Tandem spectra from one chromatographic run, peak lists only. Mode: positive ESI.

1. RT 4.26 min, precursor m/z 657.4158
peak_mz, Intensity
171.115, 23
182.082, 55
183.152, 24
228.132, 54
229.120, 57
239.102, 100
300.155, 35
341.218, 42
342.203, 41
343.201, 36
352.183, 24
413.237, 28
414.239, 27
440.289, 33
441.273, 36
442.269, 27
526.318, 45
657.415, 49

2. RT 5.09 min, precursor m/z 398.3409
peak_mz, Intensity
47.952, 9
98.093, 10
104.954, 11
114.032, 10
119.975, 15
125.066, 10
128.953, 11
164.933, 8
173.078, 18
189.115, 8
256.131, 8
267.911, 9
289.089, 9
294.144, 10
295.930, 8
296.227, 10
392.182, 8
398.337, 100

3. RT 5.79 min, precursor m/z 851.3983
peak_mz, Intensity
86.096, 10
104.056, 6
129.105, 11
161.096, 6
187.119, 5
203.102, 6
225.132, 6
277.153, 7
367.194, 5
437.193, 100
438.198, 19
439.121, 5
439.195, 8
453.174, 7
520.348, 6
656.561, 6
672.627, 6
808.014, 6

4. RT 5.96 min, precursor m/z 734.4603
peak_mz, Intensity
100.947, 5
129.100, 5
166.099, 5
173.055, 5
184.073, 24
185.081, 10
215.098, 5
268.162, 6
324.163, 5
359.155, 6
417.238, 7
437.193, 100
438.194, 36
439.197, 9
444.833, 5
453.212, 6
510.351, 5
713.324, 6

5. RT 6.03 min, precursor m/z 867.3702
peak_mz, Intensity
437.193, 5
453.166, 100
454.170, 33
455.166, 15

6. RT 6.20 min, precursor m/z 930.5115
peak_mz, Intensity
86.094, 8
104.111, 8
146.981, 8
212.099, 10
358.175, 9
365.144, 9
437.185, 10
444.218, 8
456.876, 9
457.224, 23
458.231, 8
516.305, 100
517.304, 28
518.314, 14
567.837, 9
592.341, 8
822.392, 9
928.201, 8

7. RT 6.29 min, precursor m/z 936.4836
peak_mz, Intensity
316.323, 4
337.273, 100
338.275, 18
437.196, 5
517.310, 5
522.279, 19
523.287, 7

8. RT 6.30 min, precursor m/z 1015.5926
peak_mz, Intensity
80.869, 10
101.073, 9
104.112, 16
129.105, 9
184.073, 16
225.084, 10
280.888, 9
338.278, 9
351.108, 9
437.193, 16
439.021, 9
494.322, 100
495.329, 35
496.340, 9
496.915, 9
516.305, 15
518.361, 11
522.280, 12

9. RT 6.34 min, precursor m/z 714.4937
peak_mz, Intensity
88.044, 4
102.068, 5
185.128, 4
211.126, 4
219.100, 5
248.246, 5
252.267, 7
261.932, 4
282.278, 100
283.281, 25
300.287, 16
301.288, 8
358.895, 4
437.188, 8
439.193, 4
475.230, 5
659.165, 4

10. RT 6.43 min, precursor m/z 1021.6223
peak_mz, Intensity
104.107, 5
184.073, 58
416.333, 5
482.324, 7
483.245, 8
502.289, 7
502.331, 6
504.306, 9
520.339, 100
521.343, 30
522.345, 8
542.321, 47
543.322, 22
544.337, 44
544.411, 5
545.341, 14
546.341, 4
566.320, 7

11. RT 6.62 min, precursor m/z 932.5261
peak_mz, Intensity
104.050, 4
146.980, 10
184.073, 8
339.289, 5
397.298, 4
459.243, 16
496.338, 6
518.322, 100
518.391, 4
519.326, 47
520.325, 5
547.307, 4
600.302, 4
688.276, 4

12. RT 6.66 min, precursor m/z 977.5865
peak_mz, Intensity
184.078, 8
216.062, 7
313.275, 40
314.275, 13
315.288, 7
339.289, 35
340.293, 7
393.263, 9
394.245, 8
436.284, 20
437.280, 12
454.294, 100
455.296, 28
456.298, 12
496.345, 9
518.330, 9
524.307, 13
568.337, 9

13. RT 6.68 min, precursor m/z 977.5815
peak_mz, Intensity
86.100, 6
184.073, 28
313.273, 18
314.276, 9
339.285, 34
339.327, 10
393.238, 10
436.282, 19
437.296, 16
438.293, 9
454.292, 100
455.295, 18
477.277, 9
496.334, 45
497.343, 23
525.301, 8
546.280, 6
568.329, 7

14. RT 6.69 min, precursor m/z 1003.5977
peak_mz, Intensity
339.288, 100
340.290, 27
340.342, 4
480.305, 53
481.310, 13
496.334, 14
497.342, 10
518.320, 7
519.323, 5
524.292, 4

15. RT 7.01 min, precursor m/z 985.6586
peak_mz, Intensity
104.108, 10
171.102, 5
184.076, 11
239.107, 5
308.914, 6
353.306, 5
398.186, 5
436.268, 5
447.218, 5
464.313, 5
474.260, 5
485.258, 6
508.274, 7
522.356, 100
523.356, 21
524.363, 7
544.333, 13
845.226, 5

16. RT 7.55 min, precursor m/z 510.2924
peak_mz, Intensity
90.062, 15
143.010, 14
167.978, 28
184.072, 14
230.940, 14
240.095, 15
293.278, 14
323.180, 14
325.195, 14
336.321, 14
367.320, 32
368.317, 21
449.239, 100
467.255, 17
507.271, 20
507.317, 14
508.316, 20
510.294, 54

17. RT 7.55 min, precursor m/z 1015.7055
peak_mz, Intensity
104.131, 7
184.074, 9
416.715, 8
419.849, 9
467.328, 7
510.296, 7
546.271, 8
550.386, 100
550.450, 8
551.391, 27
552.422, 11
754.633, 9
770.178, 8
782.563, 7
790.569, 7
842.292, 8
852.581, 7
950.548, 8

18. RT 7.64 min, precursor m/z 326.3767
peak_mz, Intensity
95.085, 11
104.058, 8
118.917, 7
131.086, 9
134.857, 11
149.079, 10
184.204, 10
185.207, 10
186.222, 54
187.116, 7
219.206, 14
237.190, 10
258.168, 11
269.103, 7
286.311, 8
310.310, 10
324.174, 9
326.375, 100

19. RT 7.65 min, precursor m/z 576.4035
peak_mz, Intensity
110.071, 13
125.073, 11
129.919, 13
164.046, 10
176.867, 8
184.074, 100
185.074, 10
264.268, 12
270.275, 8
294.308, 9
314.995, 8
335.165, 10
339.004, 12
346.238, 9
394.327, 8
487.174, 9
560.462, 9
574.321, 10

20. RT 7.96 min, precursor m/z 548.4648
peak_mz, Intensity
88.080, 16
132.987, 12
159.927, 13
166.097, 15
192.953, 12
195.074, 13
219.173, 67
220.177, 17
221.170, 13
270.279, 90
270.321, 17
271.280, 22
272.299, 17
337.202, 17
359.227, 12
363.296, 13
448.363, 12
548.466, 100

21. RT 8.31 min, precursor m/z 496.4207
peak_mz, Intensity
125.002, 21
133.088, 25
142.026, 11
142.056, 14
177.114, 24
184.075, 17
186.817, 13
227.164, 14
254.279, 11
322.345, 93
323.353, 26
340.357, 25
341.353, 11
341.417, 11
424.379, 11
438.383, 11
476.342, 11
494.560, 100

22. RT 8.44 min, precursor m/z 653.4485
peak_mz, Intensity
96.925, 5
107.048, 7
198.129, 5
201.160, 6
204.083, 6
259.167, 6
260.191, 5
267.123, 14
286.220, 5
295.113, 5
299.105, 5
322.676, 5
323.185, 10
349.211, 100
349.345, 5
350.213, 36
415.169, 5
527.302, 9

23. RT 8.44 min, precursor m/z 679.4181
peak_mz, Intensity
107.063, 4
115.021, 4
135.114, 5
155.102, 3
184.070, 15
195.066, 4
219.176, 4
324.196, 4
325.156, 4
349.208, 10
381.241, 3
434.191, 4
469.397, 4
471.238, 6
495.586, 4
665.104, 4
676.953, 3
679.419, 100

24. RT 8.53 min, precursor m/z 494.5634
peak_mz, Intensity
71.083, 7
136.002, 8
140.069, 19
140.144, 8
141.070, 9
184.070, 16
242.098, 7
243.297, 8
251.046, 11
252.056, 7
307.108, 17
322.348, 9
353.302, 10
364.169, 12
381.181, 8
381.260, 8
492.400, 7
494.565, 100

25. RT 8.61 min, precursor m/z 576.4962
peak_mz, Intensity
113.130, 11
119.088, 12
133.065, 15
184.072, 21
219.174, 42
220.175, 18
220.207, 13
252.729, 14
253.877, 11
298.309, 100
299.306, 17
300.316, 15
313.265, 12
353.179, 15
453.220, 11
495.267, 16
560.495, 17
576.498, 76

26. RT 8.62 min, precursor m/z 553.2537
peak_mz, Intensity
104.857, 13
121.097, 14
128.951, 9
133.085, 13
162.046, 9
174.948, 10
177.116, 14
184.072, 14
196.863, 11
231.941, 11
253.115, 9
325.299, 15
363.322, 9
406.287, 9
412.279, 9
417.263, 9
550.601, 14
553.254, 100

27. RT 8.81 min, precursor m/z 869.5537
peak_mz, Intensity
184.072, 14
261.967, 12
278.717, 8
337.103, 8
421.517, 11
553.254, 100
554.261, 74
556.272, 8
557.393, 9
571.475, 16
623.794, 10
687.567, 8
696.467, 10
728.503, 8
752.525, 9
754.536, 9
780.556, 11
808.566, 22

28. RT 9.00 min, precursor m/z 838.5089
peak_mz, Intensity
146.982, 33
184.073, 100
597.488, 22
651.523, 16
654.622, 17
721.469, 22
723.479, 19
776.597, 24
780.555, 83
781.523, 25
781.546, 16
781.557, 38
782.540, 22
783.514, 28
835.671, 21
836.601, 19
836.677, 17
838.517, 22

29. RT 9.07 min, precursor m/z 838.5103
peak_mz, Intensity
86.098, 19
146.983, 36
162.160, 17
184.073, 100
597.476, 34
598.480, 24
607.767, 17
651.522, 24
721.476, 56
756.539, 19
776.586, 19
780.549, 54
781.564, 37
782.530, 32
782.549, 20
835.651, 23
836.657, 23
838.509, 29

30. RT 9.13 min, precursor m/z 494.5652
peak_mz, Intensity
83.063, 3
135.003, 3
176.067, 3
181.155, 3
184.070, 3
187.081, 3
229.959, 3
242.291, 3
252.050, 3
287.159, 3
309.096, 4
362.716, 4
381.299, 3
419.231, 3
467.900, 4
479.526, 3
491.937, 3
494.564, 100

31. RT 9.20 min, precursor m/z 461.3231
peak_mz, Intensity
97.107, 11
119.086, 15
136.118, 14
137.059, 11
168.086, 10
184.132, 12
193.091, 13
236.991, 10
239.197, 11
274.999, 11
336.159, 10
346.216, 18
381.133, 10
403.232, 12
403.272, 13
446.361, 11
459.251, 13
461.321, 100

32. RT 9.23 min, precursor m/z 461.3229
peak_mz, Intensity
87.975, 10
105.067, 14
112.887, 12
119.083, 18
127.078, 14
133.104, 10
137.055, 10
184.890, 14
207.139, 15
232.280, 10
255.111, 11
290.162, 18
295.120, 12
297.221, 12
298.274, 13
305.159, 12
351.332, 13
461.320, 100

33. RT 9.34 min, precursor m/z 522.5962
peak_mz, Intensity
124.084, 14
128.951, 11
135.001, 17
173.021, 11
184.073, 29
185.077, 11
211.039, 9
270.318, 9
271.324, 9
284.813, 14
325.769, 11
326.268, 11
350.377, 11
379.303, 12
422.146, 14
448.354, 9
465.233, 15
522.597, 100

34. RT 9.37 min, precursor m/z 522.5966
peak_mz, Intensity
117.067, 13
128.951, 15
152.001, 14
173.026, 13
183.076, 13
184.072, 22
190.002, 11
193.149, 13
209.149, 12
214.141, 16
255.286, 14
337.100, 11
368.387, 12
391.380, 18
469.269, 15
474.411, 12
520.578, 18
522.599, 100

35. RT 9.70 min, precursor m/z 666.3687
peak_mz, Intensity
215.139, 7
223.051, 12
241.194, 12
271.204, 21
281.129, 8
335.178, 11
433.153, 10
453.120, 9
453.205, 7
509.187, 41
510.191, 9
565.245, 14
565.317, 7
566.252, 6
621.309, 100
622.318, 18
644.318, 6
645.298, 8

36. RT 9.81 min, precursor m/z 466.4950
peak_mz, Intensity
105.070, 13
123.096, 10
178.072, 12
185.886, 15
191.093, 13
203.903, 10
217.082, 12
229.236, 12
242.246, 11
254.130, 10
254.257, 11
272.224, 10
284.849, 12
307.810, 10
350.155, 11
429.311, 12
446.948, 10
466.493, 100

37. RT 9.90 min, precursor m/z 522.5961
peak_mz, Intensity
103.043, 12
109.030, 10
125.069, 11
177.098, 11
184.073, 10
184.883, 11
200.031, 10
233.112, 12
250.186, 11
254.248, 19
284.810, 11
290.996, 10
378.139, 10
479.696, 11
503.224, 11
520.388, 10
520.576, 13
522.597, 100

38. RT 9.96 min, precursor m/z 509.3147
peak_mz, Intensity
104.006, 8
124.940, 8
135.176, 8
151.966, 9
158.963, 8
178.896, 9
185.886, 10
198.859, 11
244.014, 9
244.837, 9
254.246, 8
254.287, 11
364.912, 8
378.224, 10
393.038, 9
422.175, 8
506.551, 10
509.316, 100

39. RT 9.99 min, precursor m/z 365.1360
peak_mz, Intensity
113.058, 80
143.084, 54
147.122, 100
163.077, 64
194.068, 80
204.174, 78
217.150, 78
221.090, 51
225.093, 53
229.026, 62
243.185, 61
284.193, 78
308.164, 70
318.175, 65
349.144, 55
365.136, 45

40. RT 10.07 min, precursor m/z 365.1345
peak_mz, Intensity
87.975, 79
105.005, 62
111.057, 59
135.114, 65
164.928, 65
171.081, 49
185.082, 100
193.042, 55
197.036, 70
228.109, 51
240.129, 80
243.728, 59
254.106, 52
264.002, 58
296.909, 48
308.118, 56
324.134, 76
326.142, 59

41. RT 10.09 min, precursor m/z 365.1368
peak_mz, Intensity
48.066, 55
123.081, 85
141.047, 85
142.074, 45
162.054, 78
171.115, 100
184.886, 57
202.131, 80
230.989, 83
231.053, 55
242.133, 85
244.160, 43
297.181, 59
308.939, 70
323.195, 54
330.155, 57
349.339, 75
363.165, 64

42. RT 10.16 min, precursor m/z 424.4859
peak_mz, Intensity
107.972, 13
146.031, 12
162.048, 10
162.998, 11
167.069, 11
176.062, 11
189.158, 11
195.123, 10
206.998, 11
247.057, 12
282.316, 10
299.143, 11
307.155, 11
358.349, 11
384.212, 12
408.377, 14
409.286, 12
424.485, 100

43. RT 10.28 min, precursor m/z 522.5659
peak_mz, Intensity
102.098, 17
158.963, 19
184.078, 16
184.886, 25
220.958, 18
233.027, 20
239.077, 18
263.960, 16
296.334, 16
366.243, 18
381.337, 17
456.121, 17
463.209, 17
490.256, 16
518.903, 20
520.578, 28
520.608, 29
522.563, 100

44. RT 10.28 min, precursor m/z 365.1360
peak_mz, Intensity
157.072, 92
163.098, 100
165.115, 62
174.124, 81
183.930, 58
184.885, 85
200.856, 81
217.107, 74
219.100, 65
230.228, 67
254.094, 100
284.304, 57
320.122, 76
324.139, 67
335.795, 78
338.160, 97
348.210, 74
363.217, 71

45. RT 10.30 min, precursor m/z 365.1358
peak_mz, Intensity
95.085, 90
98.066, 68
147.023, 88
148.010, 61
162.046, 92
208.113, 68
224.146, 92
239.022, 72
243.995, 89
250.157, 64
268.084, 81
284.216, 68
284.305, 78
306.119, 79
306.324, 100
309.166, 83
322.176, 71
363.243, 61

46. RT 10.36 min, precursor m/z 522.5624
peak_mz, Intensity
135.005, 12
136.100, 12
148.936, 11
171.013, 10
172.143, 10
174.152, 11
216.925, 11
226.243, 11
226.955, 10
252.881, 10
253.279, 10
259.121, 10
270.315, 10
283.315, 10
507.585, 11
512.136, 11
520.579, 16
522.558, 100

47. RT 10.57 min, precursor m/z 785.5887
peak_mz, Intensity
124.088, 7
146.982, 9
176.065, 8
184.040, 8
184.074, 100
185.077, 8
203.127, 7
232.902, 8
258.843, 7
314.777, 7
326.775, 8
327.224, 7
337.098, 8
376.289, 7
547.926, 7
599.484, 7
672.493, 7
785.579, 8

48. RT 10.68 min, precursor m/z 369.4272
peak_mz, Intensity
80.952, 14
84.088, 19
99.120, 17
105.001, 14
116.106, 20
151.105, 19
162.986, 18
169.007, 16
189.136, 19
190.092, 15
250.257, 18
264.121, 19
282.313, 57
298.129, 16
313.173, 15
324.324, 18
344.170, 19
369.428, 100

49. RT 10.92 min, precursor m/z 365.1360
peak_mz, Intensity
91.054, 61
104.012, 65
121.096, 96
124.082, 72
125.093, 75
156.139, 74
162.043, 80
184.909, 94
187.187, 85
195.972, 62
200.110, 81
205.081, 78
219.100, 65
239.129, 80
253.121, 83
270.119, 83
323.149, 81
348.391, 100

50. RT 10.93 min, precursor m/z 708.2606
peak_mz, Intensity
148.938, 7
173.118, 7
184.071, 9
216.933, 7
333.056, 8
413.219, 8
433.121, 7
651.210, 8
653.193, 8
653.234, 7
667.235, 100
668.234, 55
669.226, 57
670.238, 11
671.226, 10
685.236, 18
686.243, 8
708.259, 14

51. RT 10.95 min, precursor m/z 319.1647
peak_mz, Intensity
104.007, 41
106.024, 37
125.004, 27
135.090, 27
145.925, 25
152.108, 26
161.128, 27
166.122, 27
169.074, 31
169.133, 25
199.146, 31
202.144, 35
213.109, 81
221.252, 25
237.115, 36
261.113, 29
278.134, 31
319.166, 100

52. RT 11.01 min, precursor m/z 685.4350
peak_mz, Intensity
162.051, 13
172.990, 13
191.023, 20
216.921, 18
226.951, 22
235.110, 13
289.154, 13
307.184, 12
335.923, 12
352.298, 14
429.449, 14
447.724, 12
552.337, 13
553.325, 13
655.467, 15
665.467, 21
683.519, 14
685.431, 100

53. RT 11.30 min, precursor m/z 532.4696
peak_mz, Intensity
90.980, 31
97.102, 34
104.013, 32
158.964, 43
159.056, 31
163.002, 39
167.057, 34
168.035, 34
226.957, 67
242.291, 35
255.055, 36
260.849, 38
299.062, 100
301.065, 32
344.987, 39
410.961, 33
530.460, 33
532.470, 31

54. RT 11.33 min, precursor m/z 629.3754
peak_mz, Intensity
125.098, 9
128.954, 9
134.090, 9
141.092, 10
166.921, 13
176.065, 11
183.962, 12
213.112, 9
233.023, 10
245.853, 10
257.936, 11
265.273, 10
275.092, 10
288.962, 11
310.881, 12
374.049, 9
552.323, 9
629.371, 100

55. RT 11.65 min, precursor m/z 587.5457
peak_mz, Intensity
104.005, 19
122.061, 13
132.985, 15
158.965, 14
160.030, 15
204.930, 16
216.922, 12
218.000, 14
223.964, 14
254.924, 13
272.880, 16
324.210, 14
341.953, 12
358.424, 14
459.293, 13
463.190, 13
585.557, 13
587.547, 100

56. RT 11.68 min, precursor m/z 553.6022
peak_mz, Intensity
82.946, 17
90.980, 20
104.006, 17
147.011, 18
158.960, 15
176.041, 16
177.111, 15
196.131, 17
229.002, 15
257.269, 16
282.314, 24
302.840, 26
313.125, 15
508.540, 100
509.547, 47
511.561, 16
550.633, 58
551.631, 22

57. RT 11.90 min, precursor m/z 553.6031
peak_mz, Intensity
189.025, 14
189.126, 13
216.919, 17
218.920, 14
220.984, 14
221.132, 12
242.990, 13
247.054, 12
262.254, 14
282.311, 13
301.210, 14
409.286, 15
508.539, 100
508.609, 27
509.548, 42
550.594, 14
550.633, 38
551.631, 34

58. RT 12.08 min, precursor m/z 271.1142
peak_mz, Intensity
107.057, 22
124.088, 15
132.062, 13
136.082, 16
147.098, 13
148.087, 62
149.068, 13
149.092, 26
161.086, 14
172.087, 21
176.099, 13
185.064, 15
189.125, 14
202.111, 13
213.118, 13
213.240, 13
230.140, 100
231.134, 25

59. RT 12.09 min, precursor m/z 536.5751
peak_mz, Intensity
113.060, 15
133.989, 15
176.068, 23
195.113, 16
210.047, 17
216.924, 22
233.021, 19
242.848, 20
264.994, 16
281.294, 70
282.280, 75
283.282, 22
299.306, 100
300.310, 65
320.132, 14
357.075, 14
493.553, 16
536.580, 95

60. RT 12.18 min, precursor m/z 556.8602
peak_mz, Intensity
107.967, 28
132.991, 33
135.000, 30
151.017, 34
158.962, 41
190.023, 27
216.921, 28
218.924, 82
226.955, 55
260.925, 30
262.991, 31
268.295, 34
271.944, 28
285.292, 31
307.939, 30
316.181, 35
508.541, 100
509.543, 57

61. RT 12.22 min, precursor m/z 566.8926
peak_mz, Intensity
82.943, 11
95.071, 12
107.964, 12
158.962, 23
200.063, 12
226.953, 40
260.196, 14
282.279, 53
283.285, 19
284.296, 20
299.306, 28
310.310, 100
311.313, 28
313.900, 11
315.961, 14
327.336, 11
463.095, 13
522.524, 12

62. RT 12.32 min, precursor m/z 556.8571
peak_mz, Intensity
82.944, 59
147.018, 63
158.986, 55
180.952, 68
181.948, 75
184.889, 100
184.977, 57
191.018, 65
208.886, 58
216.922, 88
217.024, 61
226.950, 82
237.009, 52
253.276, 53
277.888, 66
328.974, 55
358.967, 62
439.042, 55

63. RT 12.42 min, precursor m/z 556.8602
peak_mz, Intensity
80.932, 65
83.061, 50
113.020, 58
151.010, 57
157.024, 50
158.963, 99
162.996, 48
165.066, 48
169.866, 53
177.113, 48
184.897, 80
193.041, 51
216.917, 100
218.917, 91
226.945, 55
281.248, 52
282.272, 48
508.541, 49

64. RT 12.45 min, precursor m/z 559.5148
peak_mz, Intensity
56.962, 10
80.946, 12
90.982, 14
117.987, 11
163.001, 10
167.046, 12
193.998, 14
197.162, 10
203.127, 10
229.050, 10
259.086, 11
261.012, 10
267.102, 11
288.944, 10
321.913, 14
354.985, 12
500.982, 10
559.514, 100

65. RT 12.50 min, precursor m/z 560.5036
peak_mz, Intensity
90.976, 18
132.990, 21
162.998, 17
203.890, 17
228.957, 17
230.981, 27
233.025, 20
235.910, 19
243.844, 17
249.925, 22
282.277, 18
288.949, 17
290.946, 19
310.297, 18
338.943, 19
340.974, 22
387.948, 19
560.508, 100

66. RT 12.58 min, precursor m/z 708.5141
peak_mz, Intensity
173.158, 9
189.020, 9
281.016, 9
484.473, 9
495.265, 43
496.266, 20
504.742, 9
551.330, 100
552.336, 36
607.393, 88
608.397, 46
609.399, 13
610.396, 9
640.534, 9
663.457, 75
663.579, 9
664.462, 42
665.459, 18

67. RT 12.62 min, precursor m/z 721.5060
peak_mz, Intensity
90.974, 22
102.040, 15
184.075, 48
226.953, 21
230.956, 18
256.925, 17
372.973, 16
495.267, 22
551.330, 58
552.325, 23
588.549, 17
607.383, 57
608.385, 22
608.420, 24
614.466, 16
663.448, 26
664.452, 17
685.436, 100

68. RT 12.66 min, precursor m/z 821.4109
peak_mz, Intensity
100.072, 9
154.095, 22
155.099, 11
157.099, 8
158.096, 15
158.967, 14
159.096, 9
162.100, 27
163.094, 24
184.079, 12
348.906, 8
354.892, 8
406.167, 8
425.842, 9
685.435, 100
686.437, 45
687.443, 18
756.535, 9

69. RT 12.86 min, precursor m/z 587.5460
peak_mz, Intensity
87.978, 14
89.060, 15
90.987, 17
120.986, 14
147.015, 18
158.963, 16
162.048, 14
189.008, 17
190.114, 17
206.898, 14
216.920, 57
229.959, 14
233.020, 14
271.148, 21
317.997, 18
327.339, 16
348.016, 14
587.549, 100

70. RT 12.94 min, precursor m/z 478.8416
peak_mz, Intensity
80.947, 37
82.945, 40
90.976, 100
125.093, 45
134.021, 40
140.080, 44
152.963, 42
194.106, 38
206.892, 60
216.922, 60
220.952, 39
228.226, 46
240.971, 39
242.278, 39
278.183, 40
326.333, 38
343.160, 37
477.317, 40

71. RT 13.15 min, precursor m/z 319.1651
peak_mz, Intensity
61.048, 7
161.917, 9
178.099, 9
181.195, 7
184.097, 8
184.889, 22
213.114, 44
219.147, 7
236.106, 16
237.111, 11
238.116, 9
239.114, 10
261.130, 12
262.109, 8
275.101, 7
278.137, 9
279.142, 9
319.164, 100

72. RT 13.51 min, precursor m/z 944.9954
peak_mz, Intensity
80.948, 33
110.072, 46
245.105, 26
402.011, 26
507.365, 24
508.198, 27
574.794, 43
594.723, 32
662.661, 26
729.422, 28
741.098, 26
766.624, 25
767.197, 35
808.495, 33
829.539, 26
839.687, 28
880.441, 35
944.994, 100

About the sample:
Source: Homo sapiens
Instrument: maXis
Material: sputum
Method: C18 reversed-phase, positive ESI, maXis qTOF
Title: Cross Sectional CF Sputum Samples
